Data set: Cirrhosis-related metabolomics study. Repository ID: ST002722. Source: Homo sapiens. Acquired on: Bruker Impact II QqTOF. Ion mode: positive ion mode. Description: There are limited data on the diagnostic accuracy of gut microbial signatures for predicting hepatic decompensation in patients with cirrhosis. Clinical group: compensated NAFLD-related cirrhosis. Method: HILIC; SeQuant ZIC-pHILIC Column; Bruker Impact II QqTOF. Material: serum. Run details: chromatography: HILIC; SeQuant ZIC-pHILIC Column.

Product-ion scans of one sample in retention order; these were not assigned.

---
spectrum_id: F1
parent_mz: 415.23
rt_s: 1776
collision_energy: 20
mass_to_charge: [119.09]
rel_int: [999]

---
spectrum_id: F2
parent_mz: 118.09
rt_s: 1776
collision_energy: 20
mass_to_charge: [72.08]
rel_int: [999]

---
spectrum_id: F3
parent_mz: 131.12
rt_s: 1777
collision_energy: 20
mass_to_charge: [73.07, 86.10]
rel_int: [999, 571]

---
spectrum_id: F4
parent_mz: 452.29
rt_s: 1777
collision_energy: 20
mass_to_charge: [155.02, 337.28, 339.29]
rel_int: [999, 699, 609]

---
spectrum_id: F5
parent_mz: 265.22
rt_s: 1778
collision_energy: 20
mass_to_charge: [223.98, 241.99, 250.99, 251.99]
rel_int: [630, 471, 999, 409]

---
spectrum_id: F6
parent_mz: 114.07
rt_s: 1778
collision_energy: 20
mass_to_charge: [114.07]
rel_int: [999]

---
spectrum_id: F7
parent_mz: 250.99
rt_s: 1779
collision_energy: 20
mass_to_charge: [196.97, 223.98, 241.99]
rel_int: [510, 958, 999]

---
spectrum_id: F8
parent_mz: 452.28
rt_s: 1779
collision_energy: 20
mass_to_charge: [155.01, 337.28]
rel_int: [514, 999]

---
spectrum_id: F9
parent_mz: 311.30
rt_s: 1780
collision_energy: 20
mass_to_charge: [91.06, 297.29, 311.21]
rel_int: [999, 537, 522]

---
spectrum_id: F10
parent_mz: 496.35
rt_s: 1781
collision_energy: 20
mass_to_charge: [104.11, 184.08, 496.35]
rel_int: [369, 556, 999]

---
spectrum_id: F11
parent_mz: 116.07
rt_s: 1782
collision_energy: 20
mass_to_charge: [72.08]
rel_int: [999]

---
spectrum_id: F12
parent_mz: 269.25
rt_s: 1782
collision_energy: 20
mass_to_charge: [223.98, 241.99, 250.99, 251.99]
rel_int: [470, 414, 999, 260]

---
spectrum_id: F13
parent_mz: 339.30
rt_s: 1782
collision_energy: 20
mass_to_charge: [90.06, 325.32]
rel_int: [677, 999]

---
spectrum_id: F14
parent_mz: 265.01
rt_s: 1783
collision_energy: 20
mass_to_charge: [223.98, 241.99, 250.99, 251.99]
rel_int: [564, 300, 999, 190]

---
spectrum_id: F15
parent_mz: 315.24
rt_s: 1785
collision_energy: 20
mass_to_charge: [91.06, 297.29, 315.24]
rel_int: [921, 642, 999]

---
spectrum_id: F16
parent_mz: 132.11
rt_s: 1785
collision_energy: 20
mass_to_charge: [73.07, 86.10]
rel_int: [999, 441]

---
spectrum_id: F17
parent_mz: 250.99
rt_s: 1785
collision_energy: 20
mass_to_charge: [196.97, 223.98, 241.99, 251.00]
rel_int: [361, 999, 844, 446]

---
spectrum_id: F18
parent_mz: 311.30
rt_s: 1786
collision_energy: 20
mass_to_charge: [91.06, 311.21]
rel_int: [999, 599]

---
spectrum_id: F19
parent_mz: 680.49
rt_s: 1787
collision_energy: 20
mass_to_charge: [607.40, 663.46, 664.47]
rel_int: [142, 999, 552]

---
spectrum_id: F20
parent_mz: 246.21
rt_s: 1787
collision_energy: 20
mass_to_charge: [246.21]
rel_int: [999]

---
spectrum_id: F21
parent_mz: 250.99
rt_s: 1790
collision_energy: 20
mass_to_charge: [196.97, 223.98, 241.99, 250.99]
rel_int: [552, 999, 921, 528]

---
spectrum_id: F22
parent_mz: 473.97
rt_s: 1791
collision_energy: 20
mass_to_charge: [473.96]
rel_int: [999]

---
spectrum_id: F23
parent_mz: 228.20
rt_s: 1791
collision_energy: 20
mass_to_charge: [81.07, 95.09, 109.11]
rel_int: [505, 999, 696]

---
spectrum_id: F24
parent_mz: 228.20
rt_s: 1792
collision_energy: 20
mass_to_charge: [81.07, 83.09, 95.09, 109.11]
rel_int: [519, 555, 999, 710]

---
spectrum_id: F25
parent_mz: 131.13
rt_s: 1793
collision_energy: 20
mass_to_charge: [73.07, 86.10]
rel_int: [999, 884]

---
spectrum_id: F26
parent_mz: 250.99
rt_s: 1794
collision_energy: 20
mass_to_charge: [196.97, 223.98, 241.99]
rel_int: [584, 999, 699]

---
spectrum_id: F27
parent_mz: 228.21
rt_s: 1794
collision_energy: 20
mass_to_charge: [67.06, 81.07, 95.09, 109.11]
rel_int: [422, 638, 999, 700]

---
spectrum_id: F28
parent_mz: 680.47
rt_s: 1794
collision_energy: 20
mass_to_charge: [607.40, 663.47, 664.47]
rel_int: [224, 999, 488]

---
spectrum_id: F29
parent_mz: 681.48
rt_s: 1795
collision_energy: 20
mass_to_charge: [607.40, 663.46, 664.47, 665.48]
rel_int: [158, 999, 492, 174]

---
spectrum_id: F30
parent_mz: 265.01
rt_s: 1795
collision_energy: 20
mass_to_charge: [223.98, 241.99, 251.00, 251.99]
rel_int: [918, 574, 999, 278]

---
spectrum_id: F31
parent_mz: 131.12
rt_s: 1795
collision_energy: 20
mass_to_charge: [73.07]
rel_int: [999]

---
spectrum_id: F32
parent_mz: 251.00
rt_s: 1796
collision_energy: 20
mass_to_charge: [196.97, 223.98, 242.00, 250.99]
rel_int: [559, 999, 764, 442]

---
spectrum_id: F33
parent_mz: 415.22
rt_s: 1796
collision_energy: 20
mass_to_charge: [119.09]
rel_int: [999]

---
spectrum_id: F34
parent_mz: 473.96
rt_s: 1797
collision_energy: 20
mass_to_charge: [473.96]
rel_int: [999]

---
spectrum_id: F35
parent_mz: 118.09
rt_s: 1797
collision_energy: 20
mass_to_charge: [72.08]
rel_int: [999]

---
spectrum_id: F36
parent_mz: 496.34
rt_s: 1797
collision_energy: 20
mass_to_charge: [104.11, 184.08, 496.35]
rel_int: [475, 546, 999]

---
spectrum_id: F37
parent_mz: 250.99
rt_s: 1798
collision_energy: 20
mass_to_charge: [196.97, 223.98, 241.99, 250.99]
rel_int: [501, 999, 936, 467]

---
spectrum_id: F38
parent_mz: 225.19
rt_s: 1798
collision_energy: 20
mass_to_charge: [67.06, 95.09, 109.11]
rel_int: [594, 999, 875]

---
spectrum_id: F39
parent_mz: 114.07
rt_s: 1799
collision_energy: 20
mass_to_charge: [114.07]
rel_int: [999]

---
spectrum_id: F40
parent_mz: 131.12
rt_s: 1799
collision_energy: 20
mass_to_charge: [73.07, 86.10]
rel_int: [999, 698]

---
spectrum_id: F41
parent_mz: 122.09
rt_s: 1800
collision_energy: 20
mass_to_charge: [122.10]
rel_int: [999]

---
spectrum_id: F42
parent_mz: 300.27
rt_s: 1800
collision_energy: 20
mass_to_charge: [69.07, 283.27]
rel_int: [541, 999]

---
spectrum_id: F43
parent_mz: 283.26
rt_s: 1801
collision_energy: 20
mass_to_charge: [265.01]
rel_int: [999]

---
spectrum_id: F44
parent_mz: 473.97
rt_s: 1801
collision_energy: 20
mass_to_charge: [473.97]
rel_int: [999]

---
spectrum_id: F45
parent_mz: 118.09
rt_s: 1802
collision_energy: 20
mass_to_charge: [72.08]
rel_int: [999]

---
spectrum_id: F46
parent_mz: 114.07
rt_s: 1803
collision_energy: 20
mass_to_charge: [70.07]
rel_int: [999]

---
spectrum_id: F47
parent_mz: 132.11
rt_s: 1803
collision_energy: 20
mass_to_charge: [73.07, 86.10]
rel_int: [999, 652]

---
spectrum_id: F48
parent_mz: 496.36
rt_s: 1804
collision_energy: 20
mass_to_charge: [104.11, 184.08, 496.35]
rel_int: [499, 893, 999]

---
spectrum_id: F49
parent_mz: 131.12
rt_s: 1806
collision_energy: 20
mass_to_charge: [73.07, 86.10]
rel_int: [999, 583]

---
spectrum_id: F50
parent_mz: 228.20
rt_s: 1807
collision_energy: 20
mass_to_charge: [67.06, 81.07, 95.09, 109.11]
rel_int: [328, 371, 999, 471]

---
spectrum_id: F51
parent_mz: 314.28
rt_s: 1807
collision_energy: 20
mass_to_charge: [91.06, 279.24, 297.28]
rel_int: [999, 511, 562]

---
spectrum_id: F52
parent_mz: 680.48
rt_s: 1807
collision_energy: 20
mass_to_charge: [607.40, 663.46, 664.46]
rel_int: [188, 999, 495]

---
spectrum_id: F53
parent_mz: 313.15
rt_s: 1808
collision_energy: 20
mass_to_charge: [81.07, 91.06, 149.03, 297.28, 311.21]
rel_int: [411, 999, 384, 373, 416]

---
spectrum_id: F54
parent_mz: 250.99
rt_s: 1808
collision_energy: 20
mass_to_charge: [196.97, 223.98, 241.99, 250.99]
rel_int: [866, 999, 870, 546]

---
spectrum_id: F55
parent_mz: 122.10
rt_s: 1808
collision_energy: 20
mass_to_charge: [122.10]
rel_int: [999]

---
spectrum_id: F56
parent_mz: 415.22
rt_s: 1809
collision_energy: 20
mass_to_charge: [119.09]
rel_int: [999]

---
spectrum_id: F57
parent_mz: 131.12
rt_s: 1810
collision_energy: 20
mass_to_charge: [73.07, 86.10, 89.07]
rel_int: [821, 999, 680]

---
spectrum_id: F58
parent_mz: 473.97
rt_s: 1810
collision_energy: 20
mass_to_charge: [473.96]
rel_int: [999]

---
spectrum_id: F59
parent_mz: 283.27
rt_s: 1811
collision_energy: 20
mass_to_charge: [265.01]
rel_int: [999]

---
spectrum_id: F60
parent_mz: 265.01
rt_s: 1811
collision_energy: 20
mass_to_charge: [223.98, 241.99, 250.99, 251.99]
rel_int: [667, 474, 999, 243]

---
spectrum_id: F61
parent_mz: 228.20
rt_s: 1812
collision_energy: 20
mass_to_charge: [69.07, 81.07, 95.09, 109.11]
rel_int: [552, 781, 999, 692]

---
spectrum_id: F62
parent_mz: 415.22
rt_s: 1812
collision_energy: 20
mass_to_charge: [119.09, 135.09]
rel_int: [999, 439]

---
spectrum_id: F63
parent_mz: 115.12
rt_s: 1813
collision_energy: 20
mass_to_charge: [72.08]
rel_int: [999]

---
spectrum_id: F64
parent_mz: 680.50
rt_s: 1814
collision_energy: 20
mass_to_charge: [607.40, 663.47, 664.46, 665.47]
rel_int: [174, 999, 487, 117]

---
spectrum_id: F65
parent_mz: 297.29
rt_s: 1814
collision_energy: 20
mass_to_charge: [81.07]
rel_int: [999]

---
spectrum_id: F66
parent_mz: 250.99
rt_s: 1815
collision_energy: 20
mass_to_charge: [196.97, 223.98, 241.99, 250.99]
rel_int: [492, 999, 925, 430]

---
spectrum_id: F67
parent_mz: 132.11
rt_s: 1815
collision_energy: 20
mass_to_charge: [73.07, 86.10]
rel_int: [843, 999]

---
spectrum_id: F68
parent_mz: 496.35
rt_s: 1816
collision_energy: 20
mass_to_charge: [104.11, 184.08, 496.35]
rel_int: [318, 562, 999]

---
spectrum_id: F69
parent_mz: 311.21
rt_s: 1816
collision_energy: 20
mass_to_charge: [91.06, 95.09, 149.03]
rel_int: [999, 280, 280]

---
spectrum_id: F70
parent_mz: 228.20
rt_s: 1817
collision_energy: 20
mass_to_charge: [67.06, 81.07, 83.09, 95.09, 109.11]
rel_int: [579, 706, 605, 999, 549]

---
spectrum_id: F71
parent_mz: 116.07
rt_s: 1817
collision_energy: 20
mass_to_charge: [72.08]
rel_int: [999]

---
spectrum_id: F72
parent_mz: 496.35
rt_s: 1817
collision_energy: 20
mass_to_charge: [104.11, 184.08, 496.35]
rel_int: [601, 597, 999]

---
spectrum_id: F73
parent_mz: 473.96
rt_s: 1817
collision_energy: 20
mass_to_charge: [464.96, 473.96]
rel_int: [656, 999]

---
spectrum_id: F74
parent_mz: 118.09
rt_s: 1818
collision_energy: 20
mass_to_charge: [72.08]
rel_int: [999]

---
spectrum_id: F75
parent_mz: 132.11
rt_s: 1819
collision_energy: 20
mass_to_charge: [86.10]
rel_int: [999]

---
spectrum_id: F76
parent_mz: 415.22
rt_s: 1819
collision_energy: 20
mass_to_charge: [119.09]
rel_int: [999]

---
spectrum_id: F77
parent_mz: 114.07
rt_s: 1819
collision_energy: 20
mass_to_charge: [114.07]
rel_int: [999]

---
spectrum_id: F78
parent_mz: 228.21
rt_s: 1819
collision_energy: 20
mass_to_charge: [81.07, 83.09, 95.09, 109.11]
rel_int: [495, 524, 999, 795]

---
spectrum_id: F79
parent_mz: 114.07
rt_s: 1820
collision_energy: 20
mass_to_charge: [70.07, 114.07]
rel_int: [999, 816]

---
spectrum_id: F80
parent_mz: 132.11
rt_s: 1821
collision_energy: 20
mass_to_charge: [86.10]
rel_int: [999]

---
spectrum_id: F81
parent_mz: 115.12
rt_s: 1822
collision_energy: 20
mass_to_charge: [70.07, 72.08]
rel_int: [908, 999]

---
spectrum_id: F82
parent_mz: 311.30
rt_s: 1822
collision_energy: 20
mass_to_charge: [91.06, 95.09]
rel_int: [999, 220]

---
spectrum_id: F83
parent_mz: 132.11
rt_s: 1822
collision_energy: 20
mass_to_charge: [86.10, 89.08]
rel_int: [999, 486]

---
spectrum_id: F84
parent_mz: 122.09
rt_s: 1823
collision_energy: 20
mass_to_charge: [122.10]
rel_int: [999]

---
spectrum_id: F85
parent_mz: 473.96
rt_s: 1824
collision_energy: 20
mass_to_charge: [473.96]
rel_int: [999]

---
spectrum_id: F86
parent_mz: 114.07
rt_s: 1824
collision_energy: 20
mass_to_charge: [114.07]
rel_int: [999]

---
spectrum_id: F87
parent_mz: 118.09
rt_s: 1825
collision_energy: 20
mass_to_charge: [72.08]
rel_int: [999]

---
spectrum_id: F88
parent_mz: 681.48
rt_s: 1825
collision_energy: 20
mass_to_charge: [607.40, 663.46, 664.47, 665.46]
rel_int: [185, 999, 434, 113]

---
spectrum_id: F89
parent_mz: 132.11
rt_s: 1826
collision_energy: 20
mass_to_charge: [73.07, 86.10]
rel_int: [352, 999]

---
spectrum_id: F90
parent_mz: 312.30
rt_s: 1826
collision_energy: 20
mass_to_charge: [91.06, 95.09, 279.24]
rel_int: [999, 621, 535]

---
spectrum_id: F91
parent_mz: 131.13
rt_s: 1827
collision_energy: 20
mass_to_charge: [86.10]
rel_int: [999]

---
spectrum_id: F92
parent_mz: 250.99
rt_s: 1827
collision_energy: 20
mass_to_charge: [196.97, 223.98, 242.00, 250.99]
rel_int: [578, 999, 997, 522]

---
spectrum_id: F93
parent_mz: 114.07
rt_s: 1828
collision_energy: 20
mass_to_charge: [70.07, 114.07]
rel_int: [999, 952]

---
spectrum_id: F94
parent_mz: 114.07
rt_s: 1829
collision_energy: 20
mass_to_charge: [70.07, 114.07]
rel_int: [999, 783]

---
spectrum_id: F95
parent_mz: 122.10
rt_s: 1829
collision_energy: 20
mass_to_charge: [122.10]
rel_int: [999]

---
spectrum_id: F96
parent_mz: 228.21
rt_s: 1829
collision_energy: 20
mass_to_charge: [69.07, 81.07, 83.09, 95.09, 109.11]
rel_int: [498, 610, 604, 999, 666]

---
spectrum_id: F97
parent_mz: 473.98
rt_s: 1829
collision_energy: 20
mass_to_charge: [473.96]
rel_int: [999]

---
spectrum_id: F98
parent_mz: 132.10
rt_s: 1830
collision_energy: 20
mass_to_charge: [86.10]
rel_int: [999]

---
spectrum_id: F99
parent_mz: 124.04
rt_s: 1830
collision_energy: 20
mass_to_charge: [122.10]
rel_int: [999]

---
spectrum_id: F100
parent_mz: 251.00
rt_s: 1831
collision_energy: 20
mass_to_charge: [196.97, 223.98, 241.99, 250.99]
rel_int: [522, 716, 999, 514]
